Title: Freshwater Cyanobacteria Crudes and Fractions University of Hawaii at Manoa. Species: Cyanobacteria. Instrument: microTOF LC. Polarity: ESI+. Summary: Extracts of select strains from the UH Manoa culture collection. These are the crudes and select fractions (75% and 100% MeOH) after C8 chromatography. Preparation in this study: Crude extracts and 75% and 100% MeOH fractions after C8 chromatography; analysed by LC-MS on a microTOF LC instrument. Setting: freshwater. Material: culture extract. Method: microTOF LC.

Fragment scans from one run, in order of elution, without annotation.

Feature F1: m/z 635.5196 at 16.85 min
228.093; 0.063 | 264.275; 0.141 | 309.265; 0.060 | 310.309; 0.106 | 324.136; 0.085 | 327.346; 0.095 | 381.277; 0.109 | 449.938; 0.056 | 485.036; 0.063 | 503.301; 0.092 | 552.063; 0.070 | 565.474; 0.056 | 591.583; 0.060 | 631.411; 0.060 | 632.467; 0.085 | 633.420; 0.074 | 633.535; 0.092 | 635.521; 1.000

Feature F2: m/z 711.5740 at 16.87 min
305.243; 0.010 | 379.326; 0.010 | 471.284; 0.013 | 495.247; 0.020 | 496.261; 0.010 | 517.326; 0.010 | 604.522; 0.018 | 608.394; 0.011 | 641.785; 0.015 | 663.508; 0.011 | 665.496; 0.010 | 672.189; 0.010 | 686.808; 0.015 | 687.134; 0.023 | 687.482; 0.038 | 709.187; 0.011 | 709.527; 0.013 | 711.575; 1.000

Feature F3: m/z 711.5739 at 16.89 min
283.246; 0.005 | 578.125; 0.006 | 595.372; 0.006 | 596.072; 0.005 | 641.505; 0.012 | 682.059; 0.006 | 687.454; 0.005 | 687.781; 0.005 | 688.149; 0.007 | 693.477; 0.006 | 708.017; 0.005 | 708.592; 0.011 | 709.560; 0.009 | 711.575; 1.000

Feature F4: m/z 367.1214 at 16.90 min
209.125; 0.150 | 210.122; 0.233 | 211.149; 0.267 | 269.220; 0.350 | 274.222; 0.433 | 284.295; 0.467 | 285.299; 0.450 | 285.892; 0.450 | 286.312; 0.283 | 303.908; 0.383 | 309.164; 0.333 | 321.925; 0.367 | 324.317; 1.000 | 329.136; 0.367 | 351.189; 0.300 | 365.244; 0.500

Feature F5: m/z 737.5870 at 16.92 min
179.111; 0.043 | 310.264; 0.023 | 313.156; 0.022 | 339.216; 0.026 | 405.191; 0.026 | 455.339; 0.032 | 476.426; 0.030 | 581.272; 0.023 | 617.473; 0.029 | 630.562; 0.030 | 632.597; 0.023 | 658.918; 0.036 | 686.979; 0.023 | 699.938; 0.027 | 719.740; 0.025 | 734.608; 0.026 | 735.483; 0.049 | 737.589; 1.000

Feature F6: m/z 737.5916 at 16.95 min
343.975; 0.022 | 399.272; 0.020 | 427.034; 0.019 | 439.226; 0.019 | 455.331; 0.024 | 521.466; 0.020 | 527.364; 0.020 | 603.488; 0.015 | 613.551; 0.027 | 629.171; 0.013 | 630.546; 0.018 | 633.591; 0.014 | 659.393; 0.014 | 723.490; 0.035 | 734.400; 0.015 | 735.552; 0.050 | 736.060; 0.015 | 737.591; 1.000

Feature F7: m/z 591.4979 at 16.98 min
281.292; 0.132 | 282.271; 0.044 | 309.316; 0.056 | 310.307; 0.090 | 311.312; 0.046 | 318.014; 0.069 | 327.323; 0.040 | 355.058; 0.046 | 374.302; 0.056 | 389.939; 0.036 | 463.259; 0.044 | 559.517; 0.044 | 570.731; 0.077 | 576.486; 0.052 | 588.555; 0.042 | 588.734; 0.050 | 589.740; 0.038 | 591.494; 1.000

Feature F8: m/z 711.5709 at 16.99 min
206.094; 0.122 | 383.172; 0.098 | 428.247; 0.086 | 439.199; 0.098 | 442.223; 0.106 | 495.261; 0.098 | 526.822; 0.137 | 604.506; 0.141 | 605.514; 0.094 | 607.391; 0.098 | 660.261; 0.102 | 686.778; 0.106 | 687.480; 0.098 | 688.467; 0.098 | 691.615; 0.102 | 709.410; 0.118 | 709.553; 0.690 | 711.574; 1.000

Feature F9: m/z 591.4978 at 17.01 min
243.946; 0.069 | 265.946; 0.060 | 281.308; 0.100 | 282.279; 0.156 | 310.311; 0.170 | 311.311; 0.074 | 327.343; 0.096 | 332.987; 0.065 | 335.329; 0.060 | 345.241; 0.062 | 355.363; 0.079 | 364.209; 0.060 | 452.334; 0.057 | 524.849; 0.060 | 588.414; 0.108 | 588.551; 0.055 | 589.724; 0.093 | 591.493; 1.000

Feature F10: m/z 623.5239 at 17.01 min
191.960; 0.061 | 210.954; 0.063 | 217.044; 0.096 | 249.997; 0.079 | 264.296; 0.066 | 272.820; 0.063 | 278.227; 0.071 | 298.058; 0.074 | 310.028; 0.074 | 311.303; 0.079 | 316.946; 0.066 | 340.355; 0.173 | 363.261; 0.076 | 378.305; 0.061 | 419.037; 0.081 | 557.258; 0.061 | 621.420; 0.084 | 623.525; 1.000

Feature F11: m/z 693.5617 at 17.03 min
323.161; 0.018 | 359.154; 0.028 | 413.328; 0.023 | 435.201; 0.016 | 448.290; 0.026 | 499.134; 0.020 | 510.779; 0.026 | 606.451; 0.020 | 612.557; 0.027 | 634.121; 0.047 | 647.384; 0.027 | 656.107; 0.038 | 689.571; 0.031 | 690.609; 0.020 | 691.149; 0.029 | 691.456; 0.066 | 691.715; 0.019 | 693.567; 1.000

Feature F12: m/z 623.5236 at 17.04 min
202.115; 0.060 | 247.935; 0.057 | 270.246; 0.060 | 281.041; 0.057 | 282.271; 0.057 | 324.308; 0.047 | 340.367; 0.060 | 345.099; 0.050 | 371.004; 0.047 | 398.113; 0.062 | 475.286; 0.079 | 540.013; 0.067 | 581.564; 0.052 | 619.904; 0.072 | 620.367; 0.052 | 620.534; 0.077 | 621.512; 0.074 | 623.521; 1.000

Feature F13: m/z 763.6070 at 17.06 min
250.289; 0.101 | 254.980; 0.090 | 337.141; 0.104 | 399.106; 0.094 | 454.207; 0.072 | 459.371; 0.083 | 512.336; 0.104 | 551.315; 0.086 | 588.981; 0.076 | 589.535; 0.108 | 603.503; 0.086 | 647.433; 0.086 | 676.469; 0.094 | 721.725; 0.115 | 739.419; 0.076 | 759.604; 0.090 | 761.865; 0.090 | 763.609; 1.000

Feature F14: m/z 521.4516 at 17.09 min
237.979; 0.084 | 256.132; 0.105 | 273.167; 0.139 | 298.344; 0.080 | 299.063; 0.080 | 344.188; 0.097 | 413.056; 0.093 | 413.263; 0.190 | 414.249; 0.068 | 415.248; 0.084 | 420.173; 0.080 | 455.390; 0.068 | 463.822; 0.101 | 476.315; 0.068 | 477.986; 0.076 | 518.372; 0.084 | 519.270; 0.139 | 521.452; 1.000

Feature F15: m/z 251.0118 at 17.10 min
191.016; 0.177 | 203.013; 0.048 | 203.758; 0.048 | 219.030; 0.184 | 223.124; 0.156 | 224.096; 0.075 | 233.107; 0.143 | 233.838; 0.048 | 234.033; 0.048 | 235.994; 0.687 | 237.988; 0.857 | 247.112; 0.218 | 248.226; 0.082 | 249.141; 0.163 | 251.015; 1.000

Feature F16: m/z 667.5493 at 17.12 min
282.046; 0.058 | 283.257; 0.158 | 286.269; 0.061 | 311.290; 0.119 | 344.981; 0.061 | 366.988; 0.067 | 386.949; 0.064 | 393.017; 0.069 | 394.142; 0.075 | 456.329; 0.072 | 561.117; 0.083 | 663.548; 0.100 | 664.408; 0.078 | 664.550; 0.133 | 664.970; 0.064 | 665.550; 0.278 | 665.710; 0.067 | 667.550; 1.000

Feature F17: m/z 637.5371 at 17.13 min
255.255; 0.076 | 264.254; 0.097 | 282.282; 0.111 | 293.180; 0.076 | 311.307; 0.066 | 381.290; 0.086 | 398.266; 0.090 | 416.236; 0.104 | 445.097; 0.073 | 448.992; 0.090 | 469.150; 0.080 | 533.574; 0.097 | 569.194; 0.086 | 573.017; 0.073 | 595.357; 0.118 | 616.413; 0.073 | 634.569; 0.090 | 637.543; 1.000

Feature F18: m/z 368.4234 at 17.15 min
163.008; 0.038 | 183.048; 0.044 | 194.094; 0.021 | 215.815; 0.042 | 230.768; 0.042 | 235.126; 0.025 | 262.114; 0.025 | 262.196; 0.023 | 276.168; 0.016 | 277.185; 0.026 | 284.277; 0.023 | 285.288; 0.028 | 312.164; 0.028 | 324.322; 0.102 | 325.324; 0.037 | 351.273; 0.030 | 365.914; 0.017 | 368.424; 1.000

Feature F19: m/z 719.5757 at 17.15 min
177.010; 0.089 | 183.074; 0.081 | 247.042; 0.073 | 255.112; 0.065 | 439.346; 0.070 | 481.281; 0.065 | 496.275; 0.081 | 551.330; 0.079 | 575.721; 0.095 | 592.917; 0.084 | 607.384; 0.084 | 615.572; 0.122 | 686.828; 0.100 | 697.141; 0.073 | 715.648; 0.070 | 717.506; 0.103 | 717.823; 0.103 | 719.579; 1.000

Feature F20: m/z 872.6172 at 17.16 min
384.046; 0.106 | 391.313; 0.053 | 445.339; 0.071 | 520.986; 0.056 | 563.066; 0.056 | 624.733; 0.106 | 714.976; 0.059 | 765.013; 0.056 | 783.602; 0.062 | 796.269; 0.089 | 811.559; 0.115 | 833.221; 0.109 | 843.594; 0.074 | 852.243; 0.071 | 869.536; 0.071 | 870.862; 0.080 | 871.011; 0.133 | 872.619; 1.000

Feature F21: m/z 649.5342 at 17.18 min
220.002; 0.025 | 257.122; 0.023 | 279.824; 0.013 | 283.246; 0.015 | 297.079; 0.019 | 381.290; 0.019 | 478.028; 0.018 | 541.362; 0.013 | 543.500; 0.023 | 561.389; 0.015 | 562.431; 0.025 | 564.489; 0.013 | 570.228; 0.013 | 601.735; 0.021 | 645.472; 0.015 | 647.423; 0.030 | 647.806; 0.029 | 649.536; 1.000

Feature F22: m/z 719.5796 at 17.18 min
307.206; 0.078 | 340.367; 0.069 | 351.201; 0.075 | 449.154; 0.075 | 495.267; 0.069 | 552.348; 0.089 | 607.389; 0.061 | 610.350; 0.063 | 613.488; 0.052 | 631.251; 0.052 | 635.534; 0.069 | 663.484; 0.081 | 715.539; 0.066 | 717.440; 0.098 | 717.581; 0.089 | 717.723; 0.084 | 717.979; 0.086 | 719.580; 1.000

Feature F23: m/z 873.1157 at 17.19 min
186.123; 0.056 | 318.947; 0.037 | 387.275; 0.040 | 391.035; 0.032 | 412.007; 0.035 | 518.574; 0.035 | 685.776; 0.031 | 693.527; 0.042 | 737.600; 0.035 | 741.536; 0.037 | 765.454; 0.031 | 770.507; 0.046 | 795.711; 0.054 | 835.670; 0.046 | 840.671; 0.037 | 869.760; 0.046 | 871.594; 0.059 | 873.118; 1.000

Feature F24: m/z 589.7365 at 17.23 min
82.901; 0.063 | 217.081; 0.084 | 249.151; 0.090 | 278.205; 0.090 | 282.284; 0.102 | 296.113; 0.060 | 310.317; 0.060 | 311.309; 0.063 | 327.335; 0.075 | 399.272; 0.069 | 426.113; 0.063 | 446.268; 0.063 | 565.853; 0.075 | 586.380; 0.060 | 587.296; 0.081 | 587.427; 0.063 | 587.549; 0.219 | 589.735; 1.000

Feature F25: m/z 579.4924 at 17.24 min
217.081; 0.096 | 236.987; 0.120 | 265.967; 0.105 | 293.257; 0.077 | 306.145; 0.062 | 343.337; 0.096 | 375.203; 0.091 | 391.161; 0.134 | 401.299; 0.086 | 431.114; 0.072 | 467.494; 0.062 | 509.296; 0.091 | 576.381; 0.096 | 576.594; 0.077 | 576.854; 0.139 | 577.175; 0.124 | 577.533; 0.096 | 579.490; 1.000

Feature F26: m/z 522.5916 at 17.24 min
173.080; 0.033 | 220.116; 0.074 | 257.930; 0.070 | 270.285; 0.120 | 314.070; 0.087 | 349.233; 0.149 | 390.053; 0.099 | 413.004; 0.029 | 415.196; 0.037 | 421.821; 0.095 | 435.240; 0.037 | 483.255; 0.078 | 494.544; 0.050 | 517.572; 0.033 | 519.387; 0.074 | 520.273; 0.128 | 520.564; 0.070 | 522.596; 1.000

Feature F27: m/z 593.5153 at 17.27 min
282.277; 0.111 | 310.312; 0.137 | 311.304; 0.077 | 320.999; 0.065 | 331.337; 0.062 | 340.353; 0.072 | 341.391; 0.070 | 428.973; 0.055 | 455.689; 0.075 | 586.061; 0.062 | 589.741; 0.130 | 590.079; 0.214 | 590.417; 0.115 | 590.582; 0.091 | 590.744; 0.077 | 591.487; 0.096 | 591.608; 0.096 | 593.513; 1.000

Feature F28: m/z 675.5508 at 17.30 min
289.091; 0.057 | 290.002; 0.053 | 342.122; 0.086 | 368.137; 0.051 | 396.157; 0.044 | 451.196; 0.053 | 551.001; 0.042 | 565.383; 0.042 | 571.401; 0.046 | 601.157; 0.042 | 612.100; 0.068 | 618.297; 0.049 | 629.410; 0.053 | 636.531; 0.053 | 657.659; 0.055 | 673.281; 0.051 | 673.430; 0.084 | 675.550; 1.000

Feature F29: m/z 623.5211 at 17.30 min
236.987; 0.288 | 289.937; 0.137 | 338.101; 0.158 | 341.061; 0.180 | 354.362; 0.158 | 451.237; 0.158 | 457.992; 0.158 | 475.967; 0.194 | 486.300; 0.237 | 516.312; 0.173 | 520.564; 0.151 | 558.010; 0.166 | 559.517; 0.144 | 569.513; 0.201 | 576.976; 0.137 | 583.025; 0.130 | 621.277; 0.151 | 623.520; 1.000

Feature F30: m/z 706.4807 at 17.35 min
153.120; 0.610 | 229.105; 0.634 | 276.168; 0.512 | 297.915; 0.512 | 343.987; 0.659 | 350.115; 0.707 | 351.129; 0.585 | 426.376; 0.537 | 440.228; 0.537 | 588.703; 0.610 | 612.368; 0.707 | 620.106; 0.757 | 661.431; 0.439 | 672.834; 0.951 | 676.112; 0.463 | 702.762; 1.000 | 703.517; 0.927 | 704.512; 0.878

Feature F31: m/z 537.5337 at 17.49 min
254.241; 0.026 | 281.294; 0.132 | 282.278; 1.000 | 283.283; 0.123 | 284.290; 0.049 | 299.308; 0.216 | 300.316; 0.023 | 308.806; 0.022 | 309.075; 0.020 | 351.428; 0.020 | 410.175; 0.023 | 499.276; 0.025 | 513.231; 0.021 | 535.321; 0.020 | 535.461; 0.052 | 535.873; 0.020 | 537.530; 0.041

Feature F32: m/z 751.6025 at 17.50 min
272.104; 0.050 | 304.263; 0.060 | 343.987; 0.050 | 450.208; 0.056 | 559.521; 0.191 | 560.525; 0.148 | 577.497; 0.052 | 617.489; 0.050 | 641.382; 0.067 | 663.427; 0.052 | 709.371; 0.077 | 711.370; 0.062 | 722.222; 0.098 | 730.175; 0.060 | 748.286; 0.089 | 749.583; 0.071 | 749.845; 0.146 | 751.604; 1.000

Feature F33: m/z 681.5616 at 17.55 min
257.061; 0.019 | 353.235; 0.017 | 405.114; 0.014 | 415.339; 0.013 | 451.305; 0.014 | 499.746; 0.019 | 514.719; 0.015 | 515.370; 0.022 | 546.148; 0.015 | 559.510; 0.018 | 560.512; 0.017 | 572.270; 0.014 | 575.676; 0.014 | 576.992; 0.015 | 613.757; 0.020 | 678.433; 0.014 | 679.555; 0.014 | 681.562; 1.000

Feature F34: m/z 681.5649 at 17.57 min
198.991; 0.010 | 282.303; 0.008 | 309.871; 0.011 | 311.140; 0.008 | 350.998; 0.008 | 425.402; 0.008 | 496.275; 0.015 | 507.255; 0.008 | 531.691; 0.011 | 559.520; 0.012 | 600.485; 0.010 | 610.398; 0.008 | 631.411; 0.015 | 638.769; 0.010 | 678.459; 0.014 | 678.687; 0.009 | 679.539; 0.017 | 681.564; 1.000

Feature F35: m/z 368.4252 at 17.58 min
163.146; 0.032 | 222.125; 0.013 | 246.121; 0.026 | 246.822; 0.015 | 247.102; 0.013 | 249.251; 0.025 | 271.222; 0.018 | 274.042; 0.030 | 278.205; 0.024 | 284.299; 0.019 | 285.902; 0.020 | 300.130; 0.013 | 313.901; 0.020 | 321.914; 0.027 | 324.324; 0.217 | 366.312; 0.033 | 368.427; 1.000

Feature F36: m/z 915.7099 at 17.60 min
226.959; 0.111 | 251.016; 0.182 | 374.006; 0.107 | 508.491; 0.068 | 548.355; 0.078 | 559.515; 0.111 | 560.498; 0.101 | 561.529; 0.127 | 633.463; 0.088 | 685.443; 0.085 | 743.585; 0.085 | 764.908; 0.072 | 819.642; 0.098 | 861.573; 0.098 | 904.168; 0.091 | 912.666; 0.121 | 913.695; 0.665 | 915.713; 1.000

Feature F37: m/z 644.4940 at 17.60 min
203.095; 0.059 | 230.100; 0.073 | 261.144; 0.050 | 282.292; 0.067 | 289.926; 0.075 | 301.313; 0.070 | 313.303; 0.098 | 501.101; 0.050 | 514.372; 0.053 | 559.367; 0.070 | 559.515; 1.000 | 560.521; 0.494 | 561.501; 0.109 | 604.992; 0.061 | 617.917; 0.092 | 641.478; 0.064 | 641.914; 0.098 | 642.108; 0.067

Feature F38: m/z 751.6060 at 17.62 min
205.920; 0.088 | 236.987; 0.091 | 282.276; 0.083 | 340.355; 0.072 | 367.147; 0.072 | 411.257; 0.064 | 559.517; 0.682 | 559.724; 0.075 | 560.527; 0.207 | 617.586; 0.064 | 693.338; 0.083 | 709.380; 0.224 | 710.374; 0.122 | 726.837; 0.110 | 748.847; 0.091 | 749.519; 0.185 | 749.839; 0.061 | 751.600; 1.000

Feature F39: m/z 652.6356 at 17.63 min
236.997; 0.291 | 281.301; 0.329 | 282.274; 0.721 | 283.282; 0.380 | 285.148; 0.418 | 299.302; 1.000 | 300.296; 0.266 | 306.000; 0.215 | 362.350; 0.342 | 519.547; 0.304 | 525.375; 0.278 | 537.536; 0.494 | 537.690; 0.203 | 538.548; 0.367 | 613.283; 0.342 | 649.348; 0.253 | 649.511; 0.316 | 650.543; 0.481

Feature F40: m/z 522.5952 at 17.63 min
250.158; 0.060 | 270.309; 0.055 | 298.366; 0.043 | 303.908; 0.043 | 327.069; 0.050 | 339.263; 0.047 | 367.134; 0.070 | 392.221; 0.065 | 402.117; 0.047 | 406.231; 0.073 | 409.178; 0.045 | 416.249; 0.047 | 417.290; 0.045 | 435.237; 0.060 | 467.177; 0.068 | 478.976; 0.083 | 520.288; 0.047 | 522.594; 1.000

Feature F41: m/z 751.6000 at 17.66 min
217.104; 0.174 | 304.975; 0.201 | 413.276; 0.194 | 417.251; 0.194 | 503.201; 0.208 | 559.516; 1.000 | 560.519; 0.431 | 596.835; 0.236 | 631.501; 0.257 | 644.539; 0.299 | 646.574; 0.222 | 653.318; 0.201 | 709.388; 0.785 | 710.379; 0.625 | 711.377; 0.389 | 725.600; 0.215 | 749.839; 0.431 | 751.608; 1.000

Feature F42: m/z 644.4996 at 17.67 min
226.959; 0.083 | 276.973; 0.055 | 304.964; 0.114 | 357.127; 0.063 | 384.958; 0.094 | 406.385; 0.094 | 492.095; 0.094 | 519.459; 0.075 | 535.465; 0.110 | 535.962; 0.075 | 559.512; 1.000 | 560.520; 0.421 | 561.524; 0.134 | 605.384; 0.063 | 625.132; 0.094 | 640.978; 0.079 | 642.092; 0.083 | 642.527; 0.102

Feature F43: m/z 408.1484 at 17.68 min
182.095; 0.106 | 194.087; 0.098 | 208.110; 0.293 | 222.129; 0.180 | 235.136; 0.104 | 262.159; 0.412 | 263.171; 0.111 | 274.046; 0.104 | 276.175; 0.315 | 278.189; 0.741 | 279.196; 0.160 | 340.113; 1.000 | 341.110; 0.408 | 342.112; 0.299 | 358.124; 0.415 | 359.130; 0.182 | 367.127; 0.208 | 369.118; 0.098

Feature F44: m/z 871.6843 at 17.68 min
209.181; 0.026 | 283.268; 0.024 | 364.209; 0.025 | 393.219; 0.029 | 559.512; 0.070 | 560.517; 0.024 | 654.394; 0.030 | 709.363; 0.021 | 763.621; 0.028 | 803.751; 0.030 | 813.576; 0.024 | 833.405; 0.024 | 836.554; 0.023 | 847.598; 0.027 | 853.584; 0.024 | 854.124; 0.037 | 869.669; 0.125 | 871.685; 1.000

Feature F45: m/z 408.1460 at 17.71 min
182.094; 0.184 | 209.112; 0.130 | 222.126; 0.316 | 223.132; 0.120 | 236.148; 0.147 | 250.007; 0.110 | 262.157; 0.267 | 263.167; 0.118 | 276.173; 0.615 | 278.189; 0.926 | 279.191; 0.208 | 340.112; 1.000 | 341.114; 0.255 | 342.104; 0.351 | 358.125; 0.461 | 360.121; 0.208 | 367.129; 0.147 | 368.128; 0.127

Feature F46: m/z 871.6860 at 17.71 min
340.108; 0.027 | 397.147; 0.033 | 423.236; 0.032 | 466.021; 0.033 | 485.345; 0.038 | 516.978; 0.029 | 545.017; 0.038 | 559.529; 0.214 | 560.509; 0.051 | 614.425; 0.028 | 615.495; 0.030 | 690.576; 0.030 | 754.366; 0.034 | 868.229; 0.051 | 868.568; 0.051 | 868.714; 0.038 | 869.670; 0.282 | 871.687; 1.000

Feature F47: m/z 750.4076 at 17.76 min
559.521; 0.021 | 654.314; 0.021 | 693.347; 0.128 | 694.358; 0.027 | 695.350; 0.053 | 709.379; 1.000 | 710.387; 0.386 | 711.380; 0.422 | 712.385; 0.162

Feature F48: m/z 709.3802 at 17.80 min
265.063; 0.083 | 320.269; 0.068 | 393.194; 0.060 | 441.272; 0.066 | 514.459; 0.068 | 559.512; 0.103 | 560.513; 0.068 | 581.933; 0.077 | 613.267; 0.066 | 650.665; 0.080 | 663.436; 0.074 | 686.795; 0.071 | 705.828; 0.080 | 706.154; 0.242 | 706.481; 0.724 | 706.815; 0.499 | 707.156; 0.268 | 707.582; 1.000

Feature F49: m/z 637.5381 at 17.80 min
316.856; 0.011 | 323.322; 0.007 | 328.916; 0.010 | 354.098; 0.011 | 380.258; 0.007 | 406.025; 0.007 | 412.279; 0.008 | 493.722; 0.007 | 510.995; 0.008 | 567.203; 0.009 | 577.941; 0.011 | 590.390; 0.009 | 593.523; 0.008 | 600.422; 0.011 | 634.403; 0.012 | 634.892; 0.007 | 635.537; 0.013 | 637.537; 1.000

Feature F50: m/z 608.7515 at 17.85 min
236.222; 0.058 | 254.258; 0.075 | 259.068; 0.055 | 281.051; 0.078 | 282.282; 0.144 | 284.256; 0.061 | 299.313; 0.058 | 383.122; 0.055 | 401.977; 0.058 | 435.879; 0.069 | 565.474; 0.064 | 571.005; 0.052 | 572.575; 0.067 | 590.576; 0.069 | 605.351; 0.136 | 605.550; 0.052 | 606.592; 0.072 | 608.753; 1.000

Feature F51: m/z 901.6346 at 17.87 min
236.977; 0.039 | 240.158; 0.033 | 291.774; 0.035 | 304.964; 0.032 | 363.200; 0.031 | 603.535; 0.045 | 700.342; 0.032 | 711.376; 0.039 | 712.677; 0.033 | 826.005; 0.032 | 851.834; 0.034 | 864.082; 0.034 | 881.691; 0.033 | 883.358; 0.034 | 897.707; 0.227 | 898.706; 0.119 | 899.721; 0.070 | 901.636; 1.000

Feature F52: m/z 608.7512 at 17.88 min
250.249; 0.034 | 289.123; 0.036 | 310.302; 0.043 | 311.325; 0.057 | 321.971; 0.045 | 389.260; 0.045 | 418.972; 0.057 | 478.962; 0.043 | 499.233; 0.046 | 520.986; 0.048 | 590.189; 0.041 | 600.141; 0.041 | 605.149; 0.034 | 605.394; 0.033 | 605.511; 0.064 | 606.522; 0.046 | 606.660; 0.038 | 608.751; 1.000

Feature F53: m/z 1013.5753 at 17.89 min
265.962; 0.065 | 278.192; 0.163 | 340.108; 0.212 | 341.120; 0.123 | 342.116; 0.067 | 343.982; 0.085 | 367.121; 0.161 | 538.888; 0.078 | 653.367; 0.071 | 693.353; 0.085 | 709.381; 1.000 | 710.388; 0.406 | 711.380; 0.440 | 712.387; 0.203 | 965.276; 0.069 | 986.570; 0.078 | 987.557; 0.109 | 1013.588; 0.306

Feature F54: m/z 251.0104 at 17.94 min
184.985; 0.164 | 185.237; 0.070 | 202.024; 0.133 | 209.116; 0.195 | 210.122; 0.195 | 215.039; 0.242 | 216.040; 0.102 | 217.034; 0.227 | 219.096; 0.141 | 232.106; 0.086 | 234.101; 0.195 | 235.136; 0.133 | 235.992; 0.969 | 236.134; 0.164 | 237.154; 0.156 | 237.983; 1.000 | 239.003; 0.125 | 249.131; 0.109

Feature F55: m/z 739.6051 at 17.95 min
228.209; 0.074 | 237.989; 0.074 | 283.193; 0.074 | 303.119; 0.070 | 327.946; 0.099 | 492.448; 0.086 | 563.475; 0.074 | 657.561; 0.066 | 664.987; 0.119 | 665.463; 0.086 | 670.554; 0.086 | 674.654; 0.074 | 696.266; 0.099 | 705.074; 0.103 | 707.819; 0.115 | 719.449; 0.099 | 736.591; 0.235 | 739.602; 1.000

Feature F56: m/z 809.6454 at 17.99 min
149.108; 0.066 | 236.056; 0.071 | 255.224; 0.076 | 355.190; 0.074 | 356.068; 0.061 | 405.345; 0.061 | 465.938; 0.063 | 472.899; 0.081 | 489.849; 0.069 | 631.571; 0.061 | 701.541; 0.066 | 778.045; 0.063 | 780.786; 0.079 | 794.112; 0.074 | 806.086; 0.071 | 807.639; 0.099 | 807.877; 0.089 | 809.652; 1.000

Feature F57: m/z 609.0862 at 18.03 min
226.949; 0.037 | 249.906; 0.050 | 265.962; 0.093 | 266.966; 0.047 | 310.320; 0.039 | 355.178; 0.039 | 383.808; 0.047 | 461.970; 0.051 | 496.232; 0.055 | 525.872; 0.050 | 543.010; 0.048 | 590.158; 0.045 | 605.531; 0.039 | 606.365; 0.055 | 607.016; 0.058 | 607.126; 0.048 | 607.524; 0.063 | 609.086; 1.000

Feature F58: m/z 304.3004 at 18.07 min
112.133; 0.009 | 152.867; 0.005 | 190.153; 0.007 | 212.236; 0.233 | 213.234; 0.012 | 256.147; 0.007 | 271.159; 0.006 | 274.137; 0.006 | 277.175; 0.006 | 290.176; 0.005 | 304.299; 1.000

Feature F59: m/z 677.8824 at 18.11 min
194.092; 0.044 | 195.099; 0.046 | 222.126; 0.041 | 223.136; 0.060 | 278.191; 1.000 | 279.197; 0.183 | 332.112; 0.073 | 350.119; 0.148 | 351.115; 0.048 | 359.123; 0.167 | 377.129; 0.096 | 378.134; 0.041 | 386.128; 0.118 | 404.137; 0.130 | 636.306; 0.052 | 637.309; 0.049 | 663.312; 0.121 | 664.318; 0.062

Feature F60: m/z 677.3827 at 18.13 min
194.097; 0.122 | 196.106; 0.065 | 222.128; 0.053 | 236.145; 0.082 | 276.178; 0.067 | 278.190; 1.000 | 279.193; 0.349 | 280.200; 0.059 | 332.112; 0.128 | 350.119; 0.220 | 359.120; 0.228 | 360.118; 0.053 | 377.124; 0.182 | 378.134; 0.075 | 386.128; 0.074 | 404.138; 0.137 | 663.318; 0.097 | 664.316; 0.048

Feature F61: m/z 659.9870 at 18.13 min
158.089; 0.443 | 214.908; 0.321 | 222.135; 0.229 | 226.057; 0.244 | 278.189; 1.000 | 279.195; 0.504 | 301.169; 0.252 | 316.016; 0.244 | 339.063; 0.244 | 350.127; 0.313 | 359.130; 0.298 | 394.421; 0.260 | 404.139; 0.229 | 414.365; 0.275 | 483.521; 0.229 | 540.650; 0.298 | 573.231; 0.229 | 618.741; 0.229

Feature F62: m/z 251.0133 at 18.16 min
165.065; 0.086 | 167.911; 0.046 | 179.077; 0.179 | 190.840; 0.238 | 198.919; 0.166 | 215.937; 0.086 | 216.044; 0.384 | 227.814; 0.205 | 235.831; 0.086 | 235.988; 1.000 | 237.985; 0.742 | 238.156; 0.132 | 238.225; 0.066 | 245.961; 0.159 | 249.141; 0.126

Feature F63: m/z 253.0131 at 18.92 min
180.076; 0.221 | 181.920; 0.107 | 183.972; 0.150 | 185.862; 0.136 | 186.932; 0.293 | 198.928; 0.193 | 201.011; 0.214 | 207.965; 0.114 | 215.039; 0.129 | 216.045; 0.143 | 216.940; 0.171 | 218.050; 0.193 | 235.989; 1.000 | 236.990; 0.307 | 237.986; 0.865 | 238.995; 0.114 | 239.990; 0.186 | 251.019; 0.529

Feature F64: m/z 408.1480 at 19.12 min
179.060; 0.184 | 181.096; 0.184 | 209.116; 0.191 | 224.135; 0.221 | 234.130; 0.221 | 274.042; 0.279 | 276.181; 0.221 | 278.189; 1.000 | 290.067; 0.198 | 323.169; 0.198 | 327.081; 0.191 | 329.157; 0.198 | 340.113; 0.824 | 341.116; 0.235 | 351.105; 0.213 | 359.238; 0.206 | 360.109; 0.228 | 393.206; 0.198

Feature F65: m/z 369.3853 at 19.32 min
169.136; 0.051 | 194.103; 0.051 | 210.945; 0.082 | 215.001; 0.068 | 267.268; 0.040 | 276.178; 0.062 | 287.089; 0.079 | 304.875; 0.079 | 313.156; 0.040 | 317.105; 0.059 | 322.303; 0.048 | 322.898; 0.051 | 324.326; 1.000 | 325.328; 0.519 | 326.337; 0.071 | 329.958; 0.040 | 367.244; 0.059 | 369.388; 0.391

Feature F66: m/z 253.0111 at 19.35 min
169.061; 0.161 | 176.011; 0.138 | 177.010; 0.115 | 183.100; 0.138 | 201.029; 0.155 | 204.013; 0.109 | 208.978; 0.138 | 216.040; 0.362 | 217.031; 0.126 | 218.044; 0.155 | 224.083; 0.259 | 233.156; 0.109 | 235.985; 1.000 | 236.987; 0.132 | 237.986; 0.965 | 238.989; 0.109 | 251.010; 0.718 | 253.009; 0.351

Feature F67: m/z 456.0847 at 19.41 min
210.097; 0.263 | 234.088; 0.244 | 247.102; 0.192 | 248.108; 0.250 | 260.051; 0.218 | 262.116; 0.224 | 264.151; 0.192 | 265.977; 0.199 | 275.130; 0.308 | 276.136; 0.199 | 287.122; 0.212 | 290.157; 1.000 | 291.145; 0.218 | 309.007; 0.192 | 326.133; 0.391 | 328.133; 0.231 | 364.124; 0.199 | 388.054; 0.250

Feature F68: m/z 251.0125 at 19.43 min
167.053; 0.109 | 172.971; 0.097 | 182.084; 0.097 | 191.025; 0.132 | 196.106; 0.078 | 200.018; 0.105 | 209.116; 0.105 | 215.043; 0.066 | 222.125; 0.081 | 223.134; 0.109 | 234.111; 0.089 | 235.989; 1.000 | 236.124; 0.140 | 236.989; 0.302 | 237.983; 0.787 | 238.983; 0.143 | 249.188; 0.182 | 251.016; 0.984

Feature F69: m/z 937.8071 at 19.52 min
164.150; 0.200 | 208.941; 0.167 | 245.222; 0.267 | 387.137; 0.207 | 415.417; 0.273 | 508.735; 0.307 | 528.550; 0.180 | 533.839; 0.227 | 545.489; 0.227 | 571.630; 0.173 | 601.520; 1.000 | 602.519; 0.593 | 603.530; 0.413 | 604.533; 0.653 | 637.529; 0.200 | 748.670; 0.233 | 883.744; 0.227 | 891.885; 0.173

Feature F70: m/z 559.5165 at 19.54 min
208.978; 0.026 | 251.157; 0.026 | 252.006; 0.022 | 257.112; 0.019 | 263.229; 0.026 | 298.311; 0.019 | 307.921; 0.033 | 326.274; 0.025 | 331.848; 0.020 | 344.981; 0.039 | 371.163; 0.021 | 415.092; 0.021 | 436.452; 0.024 | 509.310; 0.046 | 538.341; 0.040 | 539.362; 0.027 | 557.438; 0.024 | 559.517; 1.000

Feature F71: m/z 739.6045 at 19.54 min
242.038; 0.047 | 299.071; 0.030 | 301.103; 0.038 | 320.143; 0.036 | 341.144; 0.032 | 359.045; 0.047 | 372.184; 0.030 | 433.938; 0.032 | 454.411; 0.058 | 496.303; 0.056 | 551.375; 0.038 | 553.367; 0.039 | 590.777; 0.032 | 671.429; 0.032 | 735.465; 0.032 | 736.706; 0.032 | 737.577; 0.056 | 739.604; 1.000

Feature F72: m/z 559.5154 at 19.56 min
48.989; 0.034 | 171.040; 0.034 | 217.119; 0.020 | 248.236; 0.028 | 250.995; 0.023 | 283.278; 0.022 | 300.296; 0.017 | 343.125; 0.016 | 351.165; 0.030 | 357.910; 0.024 | 413.821; 0.021 | 489.313; 0.028 | 494.587; 0.038 | 540.413; 0.019 | 555.048; 0.020 | 556.957; 0.019 | 557.360; 0.028 | 559.515; 1.000

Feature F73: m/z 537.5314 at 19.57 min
234.091; 0.074 | 253.141; 0.063 | 281.291; 0.222 | 282.278; 1.000 | 283.280; 0.392 | 290.111; 0.063 | 295.148; 0.055 | 298.157; 0.055 | 299.307; 0.321 | 300.311; 0.059 | 307.139; 0.068 | 313.021; 0.061 | 338.183; 0.063 | 343.959; 0.057 | 392.179; 0.139 | 410.185; 0.154 | 535.341; 0.188 | 537.539; 0.072

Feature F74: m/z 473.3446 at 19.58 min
99.866; 0.059 | 224.899; 0.053 | 288.131; 0.186 | 290.067; 0.144 | 338.254; 0.074 | 357.151; 0.144 | 371.164; 0.096 | 404.191; 0.112 | 408.238; 0.080 | 425.258; 0.085 | 426.297; 0.080 | 429.263; 0.096 | 432.041; 0.080 | 469.288; 0.064 | 469.467; 0.085 | 470.301; 0.059 | 471.327; 0.718 | 473.348; 1.000
